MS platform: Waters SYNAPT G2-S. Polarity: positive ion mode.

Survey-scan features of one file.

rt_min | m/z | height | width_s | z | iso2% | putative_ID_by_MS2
1.37 | 136.040 | 1.8e4 | 16 | - | - |
1.37 | 326.086 | 9.8e3 | 16 | - | - |
1.37 | 330.059 | 4.4e3 | 16 | - | - |
1.37 | 175.048 | 4.2e3 | 16 | - | - |
1.37 | 137.045 | 3.7e3 | 16 | - | - |
1.37 | 129.055 | 2.5e3 | 16 | - | - |
1.37 | 108.045 | 2.0e3 | 16 | - | - |
1.45 | 153.066 | 8.9e4 | 15 | 1 | - | C7H9N2O2+
1.45 | 173.079 | 2.0e4 | 15 | 1 | 24 |
1.45 | 218.081 | 6.0e3 | 15 | - | - |
1.50 | 343.063 | 2.9e4 | 16 | 1 | - |
1.50 | 276.143 | 2.2e4 | 16 | 1 | - |
1.50 | 182.068 | 1.3e4 | 16 | - | - |
1.50 | 166.050 | 1.1e4 | 16 | - | - |
1.50 | 184.060 | 6.6e3 | 12 | - | - |
1.50 | 168.063 | 6.5e3 | 15 | - | - |
1.50 | 239.100 | 5.1e3 | 16 | - | - |
1.50 | 167.032 | 4.1e3 | 16 | - | - |
1.50 | 148.040 | 3.7e3 | 16 | - | - |
1.50 | 365.044 | 3.0e3 | 12 | - | - |
1.50 | 187.058 | 2.8e3 | 16 | - | - |
1.56 | 203.081 | 1.1e4 | 15 | - | - |
1.56 | 218.138 | 1.0e4 | 15 | - | - |
1.56 | 260.149 | 9.9e3 | 12 | - | - |
1.56 | 257.113 | 8.4e3 | 23 | - | - |
1.56 | 145.050 | 4.1e3 | 15 | - | - |
1.56 | 157.076 | 2.9e3 | 23 | - | - |
1.56 | 251.137 | 2.7e3 | 23 | - | - |
1.56 | 205.053 | 2.1e3 | 12 | - | - |
1.64 | 183.051 | 2.3e5 | 16 | - | - | C6H7N4O3+
1.64 | 180.088 | 2.2e4 | 20 | 1 | - |
1.64 | 155.056 | 1.7e4 | 20 | - | - |
1.64 | 139.050 | 4.3e3 | 12 | - | - |
1.64 | 140.070 | 3.1e3 | 32 | - | - |
1.64 | 312.129 | 2.5e3 | 23 | - | - |
1.70 | 262.164 | 2.8e4 | 23 | - | - |
1.70 | 150.092 | 1.9e4 | 16 | - | - | C9H12NO+
1.70 | 125.024 | 7.2e3 | 16 | - | - |
1.70 | 311.073 | 6.5e3 | 16 | - | - |
1.70 | 339.068 | 3.9e3 | 37 | - | - |
1.70 | 223.107 | 2.1e3 | 57 | - | - |
1.70 | 226.070 | 2.0e3 | 35 | - | - |
1.70 | 160.096 | 2.0e3 | 28 | - | - |
1.78 | 167.057 | 5.9e5 | 12 | - | - |
1.78 | 367.149 | 1.7e4 | 13 | - | - |
1.78 | 231.084 | 1.5e4 | 17 | - | - |
1.78 | 165.066 | 1.1e4 | 17 | - | - |
1.78 | 288.143 | 9.8e3 | 13 | - | - |
1.78 | 227.102 | 9.0e3 | 17 | - | - |
1.78 | 334.185 | 8.6e3 | 17 | - | - |
1.78 | 249.084 | 6.8e3 | 17 | - | - |
1.78 | 217.104 | 6.8e3 | 24 | - | - |
1.78 | 149.046 | 4.8e3 | 20 | - | - |
1.78 | 180.102 | 4.0e3 | 37 | - | - |
1.78 | 181.049 | 2.9e3 | 37 | - | - |
1.78 | 251.102 | 2.8e3 | 25 | - | - |
1.78 | 209.092 | 2.8e3 | 24 | - | - |
1.84 | 120.081 | 1.0e5 | 20 | - | - | C8H10N+
1.84 | 154.050 | 7.8e4 | 17 | - | - |
1.84 | 290.159 | 6.5e4 | 17 | 1 | 4 |
1.84 | 256.118 | 3.9e4 | 25 | - | - |
1.84 | 166.086 | 1.7e4 | 17 | - | - |
1.84 | 184.097 | 1.6e4 | 12 | - | - |
1.84 | 182.079 | 1.6e4 | 20 | - | - |
1.84 | 169.097 | 1.3e4 | 17 | - | - |
1.84 | 253.116 | 1.1e4 | 12 | - | - |
1.84 | 127.039 | 1.1e4 | 17 | - | - |
1.84 | 170.080 | 1.0e4 | 17 | - | - |
1.84 | 181.097 | 1.0e4 | 20 | - | - |
1.84 | 340.102 | 8.9e3 | 15 | - | - |
1.84 | 164.107 | 6.8e3 | 15 | - | - |
1.84 | 291.095 | 5.0e3 | 17 | - | - |
1.84 | 138.092 | 4.9e3 | 20 | - | - |
1.84 | 118.087 | 4.7e3 | 17 | - | - |
1.84 | 196.096 | 4.3e3 | 37 | - | - |
1.84 | 204.065 | 3.7e3 | 17 | - | - |
1.84 | 197.044 | 3.2e3 | 13 | - | - |
1.84 | 124.076 | 3.1e3 | 17 | - | - |
1.84 | 213.074 | 3.0e3 | 20 | - | - |
1.84 | 163.087 | 2.8e3 | 29 | - | - |
1.84 | 303.071 | 2.7e3 | 13 | - | - |
1.84 | 182.117 | 2.5e3 | 20 | - | - |
1.84 | 201.074 | 2.1e3 | 20 | - | - |
1.84 | 210.075 | 2.1e3 | 37 | - | - |
1.92 | 197.067 | 2.4e5 | 12 | - | - |
1.92 | 302.159 | 1.4e5 | 12 | - | - |
1.92 | 148.112 | 4.3e4 | 15 | - | - |
1.92 | 174.091 | 4.3e4 | 15 | - | - |
1.92 | 207.110 | 3.6e4 | 12 | - | - |
1.92 | 124.040 | 2.5e4 | 24 | - | - |
1.92 | 152.107 | 1.2e4 | 15 | - | - |
1.92 | 171.064 | 1.1e4 | 15 | - | - |
1.92 | 238.107 | 9.8e3 | 15 | - | - |
1.92 | 192.102 | 9.6e3 | 15 | - | - |
1.92 | 129.055 | 9.5e3 | 29 | - | - |
1.92 | 126.092 | 9.3e3 | 20 | - | - |
1.92 | 237.123 | 8.6e3 | 15 | - | - |
1.92 | 279.133 | 8.1e3 | 20 | - | - |
1.92 | 269.149 | 6.6e3 | 29 | - | - |
1.92 | 213.123 | 6.2e3 | 24 | - | - |
1.92 | 222.074 | 6.1e3 | 15 | - | - |
1.92 | 107.050 | 5.5e3 | 20 | - | - |
1.92 | 295.127 | 5.3e3 | 32 | - | - |
1.92 | 194.117 | 5.2e3 | 15 | - | - |
1.92 | 135.043 | 4.7e3 | 29 | - | - |
1.92 | 192.066 | 4.6e3 | 15 | - | - |
1.92 | 218.081 | 4.3e3 | 29 | - | - |
1.92 | 240.122 | 4.2e3 | 24 | - | - |
1.92 | 224.091 | 3.9e3 | 25 | - | - |
1.92 | 206.117 | 3.9e3 | 17 | - | - |
1.92 | 232.096 | 3.8e3 | 25 | - | - |
1.92 | 234.076 | 3.4e3 | 24 | - | - |
1.92 | 243.084 | 3.2e3 | 15 | - | - |
1.92 | 254.101 | 3.1e3 | 29 | - | - |
1.92 | 178.086 | 3.1e3 | 33 | - | - |
1.92 | 204.102 | 2.7e3 | 32 | - | - |
1.92 | 299.108 | 2.4e3 | 29 | - | - |
1.92 | 241.069 | 2.3e3 | 12 | - | - |
1.92 | 274.092 | 2.2e3 | 29 | - | - |
1.98 | 181.072 | 2.1e6 | 17 | - | - |
1.98 | 275.110 | 5.0e4 | 20 | - | - |
1.98 | 132.045 | 3.9e4 | 20 | - | - |
1.98 | 201.123 | 3.3e4 | 25 | - | - |
1.98 | 195.112 | 2.3e4 | 20 | - | - |
1.98 | 255.134 | 1.2e4 | 17 | - | - |
1.98 | 369.080 | 1.0e4 | 20 | - | - |
1.98 | 176.071 | 9.6e3 | 17 | - | - |
1.98 | 130.050 | 8.1e3 | 25 | - | - |
1.98 | 172.097 | 6.4e3 | 20 | - | - |
1.98 | 193.049 | 6.1e3 | 32 | - | - |
1.98 | 267.133 | 6.0e3 | 17 | - | - |
1.98 | 229.118 | 5.1e3 | 20 | - | - |
1.98 | 277.116 | 4.7e3 | 25 | - | - |
1.98 | 367.099 | 4.7e3 | 16 | - | - |
1.98 | 156.077 | 4.6e3 | 12 | - | - |
1.98 | 250.108 | 4.5e3 | 25 | - | - |
1.98 | 352.102 | 4.4e3 | 32 | - | - |
1.98 | 150.055 | 3.9e3 | 33 | - | - |
1.98 | 116.071 | 3.8e3 | 49 | - | - |
1.98 | 222.112 | 3.7e3 | 24 | - | - |
1.98 | 383.094 | 3.7e3 | 29 | - | - |
1.98 | 227.090 | 3.6e3 | 17 | - | - |
1.98 | 122.025 | 3.5e3 | 24 | - | - |
1.98 | 224.128 | 3.5e3 | 24 | - | - |
1.98 | 208.097 | 3.4e3 | 33 | - | - |
1.98 | 266.102 | 3.1e3 | 20 | - | - |
1.98 | 154.086 | 2.7e3 | 29 | - | - |
1.98 | 206.081 | 2.6e3 | 49 | - | - |
1.98 | 178.123 | 2.6e3 | 32 | - | - |
1.98 | 268.118 | 2.4e3 | 25 | - | - |
1.98 | 236.128 | 2.1e3 | 29 | - | - |
1.98 | 378.079 | 2.0e3 | 32 | - | - |
2.04 | 188.071 | 3.4e5 | 16 | - | - |
2.04 | 316.175 | 1.9e5 | 12 | - | - |
2.04 | 146.060 | 1.5e5 | 16 | - | - |
2.04 | 144.081 | 5.1e4 | 20 | - | - |
2.04 | 118.065 | 4.5e4 | 16 | - | - |
2.04 | 121.029 | 4.2e4 | 42 | - | - |
2.04 | 302.195 | 3.9e4 | 16 | - | - |
2.04 | 205.097 | 2.7e4 | 16 | - | - |
2.04 | 143.071 | 2.2e4 | 17 | - | - |
2.04 | 170.061 | 2.1e4 | 29 | - | - |
2.04 | 344.206 | 2.0e4 | 16 | - | - |
2.04 | 123.044 | 1.3e4 | 16 | - | - |
2.04 | 134.060 | 1.0e4 | 16 | - | - |
2.04 | 137.060 | 9.9e3 | 29 | - | - |
2.04 | 197.092 | 9.5e3 | 20 | - | - |
2.04 | 132.081 | 9.4e3 | 42 | - | - |
2.04 | 190.086 | 9.4e3 | 16 | - | - |
2.04 | 423.088 | 6.4e3 | 20 | - | - |
2.04 | 212.089 | 6.4e3 | 20 | - | - |
2.04 | 255.084 | 6.2e3 | 25 | - | - |
2.04 | 115.055 | 6.2e3 | 37 | - | - |
2.04 | 286.139 | 5.2e3 | 16 | - | - |
2.04 | 139.039 | 4.5e3 | 25 | - | - |
2.04 | 223.058 | 4.4e3 | 25 | - | - |
2.04 | 269.111 | 4.4e3 | 20 | - | - |
2.04 | 160.076 | 4.3e3 | 37 | - | - |
2.04 | 111.044 | 4.0e3 | 29 | - | - |
2.04 | 257.100 | 3.8e3 | 29 | - | - |
2.04 | 167.070 | 3.8e3 | 20 | - | - |
2.04 | 211.107 | 3.7e3 | 37 | - | - |
2.04 | 198.112 | 3.7e3 | 20 | - | - |
2.04 | 151.087 | 3.7e3 | 20 | - | - |
2.04 | 253.069 | 3.5e3 | 32 | - | - |
2.04 | 258.076 | 3.4e3 | 16 | - | - |
2.04 | 169.049 | 3.4e3 | 25 | - | - |
2.04 | 230.118 | 3.3e3 | 20 | - | - |
2.04 | 252.123 | 3.3e3 | 29 | - | - |
2.04 | 173.056 | 3.1e3 | 29 | - | - |
2.04 | 437.104 | 3.0e3 | 34 | - | - |
2.04 | 141.055 | 2.8e3 | 29 | - | - |
2.04 | 215.089 | 2.6e3 | 29 | - | - |
2.04 | 234.112 | 2.6e3 | 25 | - | - |
2.04 | 183.113 | 2.5e3 | 25 | - | - |
2.04 | 246.112 | 2.4e3 | 29 | - | - |
2.04 | 216.101 | 2.4e3 | 37 | - | - |
2.04 | 453.098 | 2.3e3 | 17 | - | - |
2.04 | 280.117 | 2.3e3 | 57 | - | - |
2.04 | 229.069 | 2.2e3 | 32 | - | - |
2.04 | 208.133 | 2.1e3 | 25 | - | - |
2.12 | 395.093 | 6.9e4 | 17 | - | - |
2.12 | 185.081 | 3.3e4 | 17 | - | - |
2.12 | 309.141 | 2.3e4 | 17 | - | - |
2.12 | 338.087 | 2.2e4 | 20 | 1 | - |
2.12 | 153.055 | 1.8e4 | 17 | - | - |
2.12 | 162.055 | 1.5e4 | 17 | - | - |
2.12 | 235.107 | 1.0e4 | 12 | - | - |
2.12 | 346.221 | 9.2e3 | 25 | - | - |
2.12 | 125.060 | 8.9e3 | 24 | - | - |
2.12 | 194.081 | 8.2e3 | 25 | - | - |
2.12 | 210.112 | 5.9e3 | 29 | - | - |
2.12 | 319.136 | 5.8e3 | 29 | - | - |
2.12 | 211.058 | 5.8e3 | 17 | - | - |
2.12 | 195.064 | 5.6e3 | 20 | - | - |
2.12 | 425.141 | 5.3e3 | 32 | 1 | - |
2.12 | 261.123 | 5.2e3 | 20 | - | - |
2.12 | 567.129 | 5.0e3 | 25 | - | - |
2.12 | 151.076 | 4.9e3 | 37 | - | - |
2.12 | 163.039 | 4.8e3 | 32 | - | - |
2.12 | 236.091 | 3.4e3 | 32 | - | - |
2.12 | 427.155 | 3.0e3 | 42 | - | - |
2.12 | 295.164 | 2.8e3 | 20 | - | - |
2.12 | 327.141 | 2.7e3 | 17 | - | - |
2.12 | 439.121 | 2.5e3 | 17 | - | - |
2.12 | 279.095 | 2.3e3 | 29 | - | - |
2.12 | 119.050 | 2.2e3 | 32 | - | - |
2.12 | 183.065 | 2.0e3 | 32 | - | - |
2.12 | 193.086 | 2.0e3 | 29 | - | - |
2.18 | 195.088 | 1.1e6 | 24 | - | - |
2.18 | 272.092 | 2.8e4 | 25 | 1 | - |
2.18 | 197.128 | 1.3e4 | 17 | - | - |
2.18 | 360.201 | 1.2e4 | 17 | - | - |
2.18 | 263.139 | 6.2e3 | 25 | - | - |
2.18 | 165.055 | 6.0e3 | 32 | - | - |
2.18 | 252.085 | 6.0e3 | 32 | - | - |
2.18 | 179.070 | 5.4e3 | 25 | - | - |
2.18 | 365.083 | 5.0e3 | 24 | - | - |
2.18 | 219.063 | 4.8e3 | 22 | - | - |
2.18 | 149.060 | 4.6e3 | 32 | - | - |
2.18 | 227.139 | 4.3e3 | 24 | - | - |
2.18 | 274.108 | 3.7e3 | 17 | - | - |
2.18 | 205.048 | 3.6e3 | 13 | - | - |
2.18 | 197.080 | 3.5e3 | 41 | - | - |
2.18 | 409.109 | 3.4e3 | 25 | - | - |
2.18 | 181.086 | 2.5e3 | 44 | - | - |
2.18 | 257.082 | 2.5e3 | 29 | - | - |
2.18 | 357.115 | 2.4e3 | 17 | - | - |
2.18 | 249.074 | 2.2e3 | 37 | - | - |
2.18 | 191.106 | 2.1e3 | 22 | - | - |
2.26 | 175.079 | 3.0e4 | 37 | - | - |
2.26 | 109.029 | 1.9e4 | 32 | - | - |
2.26 | 399.126 | 1.8e4 | 17 | - | - |
2.26 | 393.078 | 1.1e4 | 42 | - | - |
2.26 | 283.114 | 7.9e3 | 20 | - | - |
2.26 | 127.039 | 7.1e3 | 17 | - | - |
2.26 | 225.073 | 6.6e3 | 17 | - | - |
2.26 | 381.078 | 4.7e3 | 37 | - | - |
2.26 | 225.123 | 4.5e3 | 37 | - | - |
2.26 | 235.058 | 4.1e3 | 22 | - | - |
2.26 | 214.086 | 3.6e3 | 17 | - | - |
2.26 | 359.131 | 2.9e3 | 22 | - | - |
2.26 | 289.124 | 2.8e3 | 29 | - | - |
2.26 | 407.094 | 2.3e3 | 29 | - | - |
2.32 | 287.100 | 3.9e5 | 12 | - | - |
2.32 | 130.050 | 3.6e5 | 12 | - | - |
2.32 | 243.134 | 1.3e5 | 20 | - | - |
2.32 | 248.091 | 6.5e4 | 12 | - | - |
2.32 | 266.138 | 5.6e4 | 29 | - | - |
2.32 | 129.066 | 5.1e4 | 12 | - | - |
2.32 | 136.076 | 4.4e4 | 12 | - | - |
2.32 | 247.107 | 3.6e4 | 24 | - | - |
2.32 | 147.077 | 3.2e4 | 17 | - | - |
2.32 | 226.107 | 2.3e4 | 20 | - | - |
2.32 | 330.190 | 2.2e4 | 12 | - | - |
2.32 | 219.113 | 1.1e4 | 20 | - | - |
2.32 | 263.102 | 9.6e3 | 29 | - | - |
2.32 | 220.096 | 8.6e3 | 17 | - | - |
2.32 | 401.141 | 7.8e3 | 17 | - | - |
2.32 | 207.065 | 6.4e3 | 37 | - | - |
2.32 | 289.106 | 6.1e3 | 12 | - | - |
2.32 | 174.054 | 2.9e3 | 25 | - | - |
2.40 | 118.065 | 2.8e5 | 15 | - | - |
2.40 | 202.047 | 1.8e5 | 15 | - | - |
2.40 | 265.115 | 1.6e5 | 15 | - | - |
2.40 | 177.055 | 5.4e4 | 24 | 1 | - |
2.40 | 152.071 | 2.8e4 | 15 | - | - |
2.40 | 145.029 | 2.3e4 | 15 | - | - |
2.40 | 274.068 | 2.1e4 | 24 | - | - |
2.40 | 123.044 | 2.0e4 | 15 | - | - |
2.40 | 164.071 | 1.7e4 | 15 | - | - |
2.40 | 241.104 | 1.6e4 | 20 | - | - |
2.40 | 353.083 | 9.7e3 | 24 | - | - |
2.40 | 281.098 | 9.3e3 | 20 | - | - |
2.40 | 186.054 | 9.2e3 | 15 | - | - |
2.40 | 350.085 | 8.0e3 | 25 | - | - |
2.40 | 180.065 | 7.8e3 | 32 | - | - |
2.40 | 425.176 | 6.4e3 | 17 | - | - |
2.40 | 117.034 | 6.3e3 | 12 | - | - |
2.40 | 301.116 | 6.1e3 | 20 | - | - |
2.40 | 246.075 | 4.9e3 | 29 | - | - |
2.40 | 158.060 | 4.4e3 | 20 | - | - |
2.40 | 263.089 | 3.7e3 | 37 | - | - |
2.40 | 311.146 | 3.3e3 | 29 | - | - |
2.40 | 309.130 | 3.0e3 | 45 | - | - |
2.40 | 385.110 | 2.6e3 | 15 | - | - |
2.40 | 293.100 | 2.4e3 | 34 | - | - |
2.40 | 549.119 | 2.2e3 | 29 | - | - |
2.40 | 421.109 | 2.1e3 | 32 | - | - |
2.46 | 391.098 | 4.0e4 | 29 | - | - |
2.46 | 340.175 | 3.7e4 | 20 | - | - |
2.46 | 147.044 | 1.6e4 | 20 | - | - |
2.46 | 316.120 | 1.4e4 | 34 | - | - |
2.46 | 229.104 | 1.2e4 | 17 | - | - |
2.46 | 326.195 | 8.7e3 | 15 | 1 | - |
2.46 | 342.190 | 7.3e3 | 29 | - | - |
2.46 | 105.070 | 7.0e3 | 20 | - | - |
2.46 | 267.121 | 6.4e3 | 37 | - | - |
2.46 | 395.131 | 4.1e3 | 12 | - | - |
2.46 | 183.101 | 3.8e3 | 29 | - | - |
2.46 | 285.128 | 3.1e3 | 41 | - | - |
2.46 | 139.076 | 2.7e3 | 45 | - | - |
2.46 | 366.117 | 2.4e3 | 45 | - | - |
2.46 | 165.091 | 2.1e3 | 37 | - | - |
2.46 | 251.089 | 2.0e3 | 32 | - | - |
2.51 | 146.060 | 2.9e4 | 15 | - | - |
2.51 | 292.156 | 1.4e4 | 29 | - | - |
2.51 | 237.074 | 6.3e3 | 15 | - | - |
2.51 | 199.021 | 4.7e3 | 53 | - | - |
2.51 | 221.079 | 3.3e3 | 45 | - | - |
2.51 | 305.098 | 3.1e3 | 25 | - | - |
2.51 | 318.226 | 3.0e3 | 15 | - | - |
2.51 | 189.091 | 2.9e3 | 29 | - | - |
2.59 | 302.196 | 6.2e4 | 17 | 1 | - |
2.59 | 381.116 | 1.3e4 | 17 | - | - |
2.59 | 239.089 | 1.1e4 | 20 | - | - |
2.59 | 162.055 | 7.0e3 | 25 | - | - |
2.59 | 190.086 | 4.3e3 | 20 | - | - |
2.59 | 236.091 | 3.2e3 | 20 | - | - |
2.59 | 269.135 | 3.1e3 | 29 | - | - |
2.59 | 316.211 | 2.6e3 | 20 | - | - |
2.65 | 225.110 | 4.4e4 | 17 | - | - |
2.65 | 135.044 | 2.3e4 | 17 | - | - |
2.65 | 144.081 | 7.2e3 | 36 | - | - |
2.65 | 232.058 | 5.8e3 | 20 | - | - |
2.65 | 205.085 | 4.6e3 | 20 | - | - |
2.65 | 397.109 | 3.9e3 | 57 | - | - |
2.65 | 149.097 | 3.0e3 | 42 | - | - |
2.65 | 247.094 | 2.3e3 | 17 | - | - |
2.65 | 260.090 | 2.1e3 | 29 | - | - |
2.73 | 328.211 | 1.9e4 | 17 | 1 | - |
2.73 | 241.104 | 1.9e4 | 20 | - | - |
2.73 | 260.185 | 4.9e3 | 13 | - | - |
2.73 | 387.125 | 3.4e3 | 24 | - | - |
2.73 | 355.099 | 2.1e3 | 17 | - | - |
2.79 | 232.986 | 4.8e4 | 12 | - | - |
2.79 | 237.073 | 1.3e4 | 17 | - | - |
2.79 | 374.084 | 1.1e4 | 13 | - | - |
2.79 | 176.071 | 6.1e3 | 25 | - | - |
2.79 | 133.065 | 2.2e3 | 29 | - | - |
2.87 | 519.218 | 4.0e4 | 15 | - | - |
2.87 | 285.184 | 3.1e4 | 15 | - | - | C19H25O2+
2.87 | 211.145 | 8.6e3 | 37 | - | - |
2.87 | 307.078 | 7.2e3 | 20 | - | - |
2.87 | 206.079 | 5.4e3 | 15 | - | - |
2.87 | 151.075 | 5.0e3 | 15 | - | - |
2.87 | 193.085 | 3.5e3 | 15 | - | - |
2.87 | 239.126 | 2.3e3 | 28 | - | - |
2.93 | 194.079 | 6.9e3 | 17 | - | - |
2.93 | 383.130 | 5.5e3 | 40 | - | - |
2.93 | 207.101 | 3.5e3 | 57 | - | - |
2.93 | 229.120 | 3.4e3 | 32 | - | - |
2.93 | 581.254 | 2.4e3 | 28 | - | - |
2.93 | 297.130 | 2.4e3 | 20 | - | - |
2.99 | 279.131 | 2.2e5 | 15 | - | - |
2.99 | 257.149 | 1.9e5 | 15 | - | - | C12H21N2O4+
2.99 | 344.206 | 3.3e4 | 15 | 1 | - |
2.99 | 240.123 | 2.4e4 | 20 | - | - |
2.99 | 130.050 | 2.2e4 | 15 | - | - |
2.99 | 137.060 | 9.6e3 | 15 | - | - |
2.99 | 147.078 | 9.3e3 | 15 | - | - |
2.99 | 129.066 | 8.7e3 | 20 | - | - |
2.99 | 221.079 | 7.7e3 | 15 | - | - |
2.99 | 407.095 | 6.2e3 | 17 | - | - |
2.99 | 213.113 | 4.0e3 | 25 | - | - |
2.99 | 109.065 | 4.0e3 | 33 | - | - |
2.99 | 427.193 | 3.4e3 | 20 | - | - |
2.99 | 233.080 | 3.1e3 | 15 | - | - |
2.99 | 209.080 | 3.0e3 | 25 | - | - |
2.99 | 307.115 | 2.6e3 | 20 | - | - |
2.99 | 163.075 | 2.5e3 | 99 | - | - |
2.99 | 219.101 | 2.5e3 | 33 | - | - |
3.07 | 239.089 | 2.7e4 | 17 | - | - |
3.07 | 399.126 | 7.0e3 | 20 | 1 | - |
3.07 | 223.094 | 3.6e3 | 25 | - | - |
3.13 | 463.156 | 4.4e3 | 24 | - | - |
3.13 | 120.081 | 4.3e3 | 17 | - | - |
3.13 | 323.157 | 3.9e3 | 32 | - | - |
3.13 | 265.105 | 3.2e3 | 28 | - | - |
3.13 | 316.211 | 2.8e3 | 17 | - | - |
